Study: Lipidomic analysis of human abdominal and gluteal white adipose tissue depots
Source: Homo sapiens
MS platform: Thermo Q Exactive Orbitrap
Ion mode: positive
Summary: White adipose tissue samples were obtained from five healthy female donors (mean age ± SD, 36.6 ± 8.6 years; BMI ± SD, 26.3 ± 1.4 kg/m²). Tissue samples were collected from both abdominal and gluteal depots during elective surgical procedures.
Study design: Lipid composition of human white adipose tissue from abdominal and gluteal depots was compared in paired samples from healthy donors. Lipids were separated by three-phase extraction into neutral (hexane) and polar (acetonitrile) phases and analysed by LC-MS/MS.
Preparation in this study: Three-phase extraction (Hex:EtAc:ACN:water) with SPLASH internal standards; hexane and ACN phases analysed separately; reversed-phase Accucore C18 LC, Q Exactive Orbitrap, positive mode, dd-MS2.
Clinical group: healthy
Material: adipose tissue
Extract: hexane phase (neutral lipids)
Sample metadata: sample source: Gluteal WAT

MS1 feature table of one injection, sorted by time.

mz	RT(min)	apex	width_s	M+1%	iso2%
1028.9582	25.41	2.9e5	16	67	-
932.9033	25.41	2.2e5	19	-	-
1133.0448	25.41	2.2e5	22	86	-
293.1968	25.41	1.6e5	516	-	-
1137.9974	25.41	1.3e5	11	-	-
358.2014	25.41	1.2e5	106	-	-
328.3578	25.41	1.0e5	24	-	-
972.9340	25.46	1.2e6	16	70	-
1020.9022	25.46	8.7e5	16	-	-
1035.8714	25.46	1.8e5	11	-	-
977.8884	25.50	6.3e5	16	69	-
825.6961	25.50	3.7e5	370	52	-
866.8560	25.55	4.7e5	16	65	-
871.8108	25.55	3.2e5	16	-	-
903.7465	25.55	2.9e5	359	-	-
916.7963	25.55	1.6e5	443	-	-
1040.9578	25.55	1.5e5	14	-	-
544.4239	25.55	1.0e5	90	-	-
983.8425	25.64	9.9e5	16	70	28
424.2035	25.64	1.0e5	114	-	-
437.3467	25.73	1.5e5	248	-	-
919.8914	25.77	1.5e5	11	-	-
1007.8998	25.82	9.3e5	16	82	29
854.7307	25.82	6.3e5	418	-	-
877.7308	25.82	5.3e5	426	-	-
1043.9791	25.82	3.1e5	16	-	-
869.6996	25.82	1.4e5	90	-	-
828.8114	25.82	1.2e5	41	-	-
750.7947	25.82	1.2e5	62	-	-
655.3371	25.82	1.0e5	22	-	-
479.2630	25.82	9.5e4	65	-	-
951.8733	25.86	9.6e5	22	68	27
868.7467	25.86	9.9e4	24	-	-
921.7274	25.86	9.9e4	52	-	-
301.9009	25.96	1.2e5	419	-	-
324.2177	25.96	1.0e5	16	-	-
342.2283	25.96	9.5e4	38	-	-
388.2551	25.96	8.8e4	19	-	-
950.9126	26.00	2.4e5	38	63	-
1149.0908	26.00	1.6e5	19	89	-
920.9024	26.05	7.9e5	16	70	22
941.8532	26.05	7.3e5	25	66	23
981.8842	26.05	6.3e5	19	72	26
925.8568	26.05	5.5e5	16	67	-
439.8728	26.09	1.1e5	54	-	-
1123.0758	26.14	1.6e5	14	-	-
1042.9757	26.18	4.3e5	16	67	-
1037.8893	26.18	2.9e5	14	67	-
439.1513	26.23	1.4e5	125	-	-
429.8442	26.23	9.5e4	55	-	-
446.3485	26.23	8.2e4	22	-	-
344.2438	26.28	1.1e5	71	-	-
1011.8741	26.41	2.2e5	14	71	-
285.2987	26.41	8.3e4	19	-	-
531.4096	26.50	1.1e5	49	-	-
284.9939	26.50	9.5e4	22	-	-
1030.9760	26.55	3.4e5	16	70	-
569.4346	26.55	1.0e5	44	-	-
974.9497	26.59	4.9e5	14	76	-
979.9046	26.59	2.8e5	14	-	-
628.4998	26.59	1.1e5	373	-	-
702.5379	26.59	9.6e4	32	-	-
686.4406	26.59	9.1e4	19	-	-
556.4946	26.63	9.3e4	27	-	-
765.6450	26.63	9.3e4	22	-	-
969.8844	26.68	2.2e5	22	69	-
1177.1230	26.68	1.5e5	16	102	-
279.1805	26.68	8.9e4	19	-	-
964.9283	26.73	5.1e5	24	70	25
422.3272	26.73	2.0e5	324	-	-
665.4619	26.73	1.0e5	142	-	-
291.8721	26.73	1.0e5	120	-	-
855.8311	26.77	7.5e5	16	56	-
1004.9596	26.77	4.1e5	16	78	-
868.8501	26.77	1.7e5	13	-	-
1009.9161	26.77	1.4e5	11	-	-
948.9333	26.82	3.7e5	13	60	-
1151.1073	26.82	3.1e5	16	83	-
953.8883	26.82	2.0e5	11	-	-
1173.0888	26.82	1.6e5	11	-	-
537.5368	26.82	1.4e5	481	-	-
894.8660	26.82	1.4e5	14	-	-
299.2223	26.82	1.0e5	46	-	-
1044.9916	26.86	1.1e6	13	72	32
624.2376	26.86	4.2e5	527	-	-
1049.9465	26.86	3.6e5	13	75	-
1071.0069	26.86	2.1e5	11	-	-
448.3515	26.86	1.0e5	99	-	-
773.2760	26.86	1.0e5	13	-	-
450.3587	26.86	9.8e4	78	-	-
647.4603	26.91	2.3e5	468	49	-
823.6819	26.91	1.0e5	76	-	-
853.7271	26.95	1.1e6	434	-	-
827.7111	26.95	4.3e5	383	-	-
284.2953	26.95	4.2e5	535	-	-
664.4585	26.95	3.8e5	595	-	-
565.5682	26.95	2.2e5	370	43	-
858.7595	26.95	1.1e5	91	-	-
282.2798	26.95	1.1e5	70	-	-
925.8068	26.95	1.1e5	88	-	-
881.8319	26.95	8.5e4	21	-	-
548.5052	27.00	8.2e5	446	38	-
698.2564	27.00	3.7e5	571	71	-
799.6806	27.00	1.4e5	257	-	-
897.7767	27.00	1.1e5	37	-	-
576.5082	27.00	1.0e5	43	-	-
1018.9758	27.04	1.3e6	13	80	26
1023.9312	27.04	4.5e5	13	72	-
868.7470	27.04	1.0e5	81	-	-
663.4550	27.13	7.6e5	585	-	-
439.3831	27.13	1.7e5	503	-	-
916.8368	27.13	1.3e5	83	-	-
933.7943	27.13	1.2e5	88	-	-
655.3368	27.13	1.1e5	155	-	-
454.2938	27.13	1.0e5	51	-	-
801.6960	27.13	9.3e4	19	-	-
544.4241	27.13	8.9e4	11	-	-
329.2525	27.13	8.4e4	30	-	-
686.4405	27.13	7.8e4	21	-	-
851.7127	27.17	5.3e5	434	56	-
610.1856	27.17	3.5e5	524	-	-
420.3198	27.17	2.3e5	511	-	-
1153.1232	27.17	1.5e5	21	-	-
287.2223	27.17	1.4e5	416	-	-
279.1805	27.17	1.0e5	112	-	-
550.2189	27.17	9.6e4	114	-	-
269.1753	27.17	9.0e4	24	-	-
684.2043	27.22	3.9e5	585	-	-
394.3535	27.22	3.9e5	622	-	-
424.3641	27.22	3.4e5	593	42	-
878.7357	27.22	3.3e5	484	-	-
828.7148	27.22	2.4e5	381	-	-
626.2370	27.22	1.6e5	479	-	-
275.2011	27.22	1.3e5	481	-	-
552.1982	27.22	1.2e5	371	-	-
919.8150	27.22	1.1e5	91	-	-
932.7932	27.22	1.0e5	91	-	-
619.3533	27.22	9.8e4	61	-	-
849.6968	27.22	9.7e4	99	-	-
767.6972	27.22	9.2e4	16	-	-
447.3477	27.26	3.5e5	511	-	-
277.1288	27.26	2.4e5	571	-	-
839.8365	27.26	2.1e5	11	-	-
992.9590	27.26	1.7e5	19	71	-
332.8404	27.26	9.9e4	69	-	-
699.5977	27.26	8.9e4	16	-	-
372.3202	27.31	2.8e5	535	-	-
433.3322	27.31	2.0e5	473	-	-
315.2536	27.31	1.4e5	408	-	-
336.3113	27.31	1.3e5	433	-	-
418.2444	27.35	1.4e6	587	-	-
331.0027	27.35	5.2e5	511	-	-
1073.0231	27.35	3.6e5	13	66	-
370.1291	27.35	2.3e5	529	-	-
658.5107	27.35	1.9e5	503	-	-
267.2324	27.35	1.6e5	561	-	-
298.3474	27.35	1.4e5	505	-	-
838.7854	27.35	9.0e4	48	-	-
371.1019	27.35	8.4e4	61	-	-
637.3064	27.40	2.1e5	550	-	-
527.4357	27.40	1.8e5	553	-	-
363.2535	27.40	1.7e5	500	-	-
274.8818	27.40	1.4e5	389	-	-
432.3329	27.40	1.0e5	112	-	-
312.3630	27.44	5.9e5	658	-	-
263.0820	27.44	1.1e5	194	-	-
263.1648	27.44	9.1e4	72	-	-
371.3164	27.49	1.2e6	563	-	-
328.0820	27.49	3.4e5	527	-	-
257.1000	27.49	1.2e5	392	-	-
1047.0079	27.53	3.1e5	13	77	-
600.4687	27.53	1.9e5	574	-	-
388.3431	27.53	1.7e5	500	-	-
550.4928	27.53	1.0e5	13	-	-
251.0473	27.57	7.9e5	521	-	-
257.1905	27.57	1.9e5	487	-	-
931.7784	27.57	1.2e5	163	-	-
823.6823	27.57	9.8e4	66	-	-
702.5377	27.57	9.4e4	69	-	-
285.2987	27.57	9.4e4	29	-	-
571.4615	27.62	1.3e5	419	-	-
801.6961	27.62	9.7e4	24	-	-
325.2379	27.62	9.3e4	24	-	-
556.4944	27.62	8.1e4	21	-	-
309.2277	27.66	2.6e5	587	-	-
313.0977	27.66	1.9e5	479	-	-
478.1794	27.66	1.0e5	70	-	-
419.3164	27.71	7.8e5	524	-	-
447.2793	27.71	3.7e5	614	-	-
369.1257	27.75	9.2e5	521	-	-
330.0090	27.75	1.7e5	470	-	-
259.1910	27.75	1.7e5	487	-	-
442.3709	27.75	1.3e5	446	-	-
924.7525	27.75	1.1e5	146	-	-
513.4200	27.75	1.1e5	387	-	-
377.3270	27.75	1.1e5	365	-	-
357.3007	27.75	8.6e4	43	-	-
267.1960	27.80	8.6e5	585	-	-
288.9558	27.80	1.2e5	181	-	-
557.4460	27.80	1.0e5	29	-	-
